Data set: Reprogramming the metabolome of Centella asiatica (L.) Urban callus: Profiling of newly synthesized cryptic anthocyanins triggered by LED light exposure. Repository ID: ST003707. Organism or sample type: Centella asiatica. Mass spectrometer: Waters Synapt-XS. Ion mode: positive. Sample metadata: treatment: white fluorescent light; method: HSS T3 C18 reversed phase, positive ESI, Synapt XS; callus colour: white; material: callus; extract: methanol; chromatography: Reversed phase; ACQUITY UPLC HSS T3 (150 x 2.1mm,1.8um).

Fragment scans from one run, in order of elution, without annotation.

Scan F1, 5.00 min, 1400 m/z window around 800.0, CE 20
120.0912 = 73, 166.1002 = 100,
195.1282 = 63, 254.1798 = 77,
254.1911 = 62

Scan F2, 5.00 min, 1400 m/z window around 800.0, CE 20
166.1000 = 100, 195.1281 = 51,
254.1855 = 41

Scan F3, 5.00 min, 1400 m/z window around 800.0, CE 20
120.0950 = 84, 166.0999 = 100,
195.1226 = 47, 195.1311 = 45,
254.1805 = 80, 254.1926 = 71

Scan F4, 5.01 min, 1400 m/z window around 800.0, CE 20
166.0990 = 100, 195.1286 = 31,
254.1831 = 38

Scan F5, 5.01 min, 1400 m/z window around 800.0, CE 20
166.1010 = 100, 254.1789 = 39

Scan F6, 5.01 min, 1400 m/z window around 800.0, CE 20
166.1020 = 100

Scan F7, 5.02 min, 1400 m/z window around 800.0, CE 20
166.1014 = 87, 254.1815 = 100,
254.1891 = 48

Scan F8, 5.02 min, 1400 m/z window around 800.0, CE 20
166.0988 = 100

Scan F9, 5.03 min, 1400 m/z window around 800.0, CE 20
166.1001 = 100

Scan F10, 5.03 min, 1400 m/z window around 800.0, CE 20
166.1001 = 100

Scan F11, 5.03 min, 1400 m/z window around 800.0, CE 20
166.1032 = 100

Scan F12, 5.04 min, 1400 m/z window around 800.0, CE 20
166.1015 = 100

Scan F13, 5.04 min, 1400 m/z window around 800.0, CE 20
166.0966 = 79, 166.1040 = 100

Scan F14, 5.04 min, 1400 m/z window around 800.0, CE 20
166.1031 = 100

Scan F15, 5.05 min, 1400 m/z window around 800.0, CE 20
166.1006 = 100

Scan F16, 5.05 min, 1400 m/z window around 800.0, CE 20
185.1032 = 100

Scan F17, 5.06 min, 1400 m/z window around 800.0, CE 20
166.0983 = 100, 185.1025 = 65

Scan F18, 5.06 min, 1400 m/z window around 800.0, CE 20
166.1010 = 100, 185.1045 = 89,
185.1179 = 46

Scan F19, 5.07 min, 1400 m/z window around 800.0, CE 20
166.1006 = 100, 185.1014 = 33,
185.1101 = 72

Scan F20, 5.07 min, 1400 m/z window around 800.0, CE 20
166.0783 = 31, 166.0954 = 100,
185.1042 = 70, 185.1123 = 45

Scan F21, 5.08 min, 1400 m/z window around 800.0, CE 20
166.0857 = 93, 166.0994 = 100,
185.1045 = 95

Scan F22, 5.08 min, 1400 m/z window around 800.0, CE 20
166.0859 = 100, 166.0960 = 62,
185.1045 = 86, 185.1195 = 77

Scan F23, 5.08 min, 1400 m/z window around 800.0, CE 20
166.0877 = 71, 166.0983 = 100,
185.0960 = 75, 185.1018 = 78

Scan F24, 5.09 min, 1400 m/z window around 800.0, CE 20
166.0859 = 98, 166.0993 = 100,
185.1086 = 77

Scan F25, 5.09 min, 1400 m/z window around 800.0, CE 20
166.0930 = 100, 166.0988 = 89

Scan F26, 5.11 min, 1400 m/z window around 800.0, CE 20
166.0875 = 52, 166.0976 = 100

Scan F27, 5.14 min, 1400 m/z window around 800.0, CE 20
185.1032 = 100

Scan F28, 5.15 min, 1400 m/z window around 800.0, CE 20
185.1093 = 100

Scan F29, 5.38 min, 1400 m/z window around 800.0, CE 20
180.0990 = 100

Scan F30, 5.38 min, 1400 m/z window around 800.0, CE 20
180.0975 = 100, 180.1048 = 87
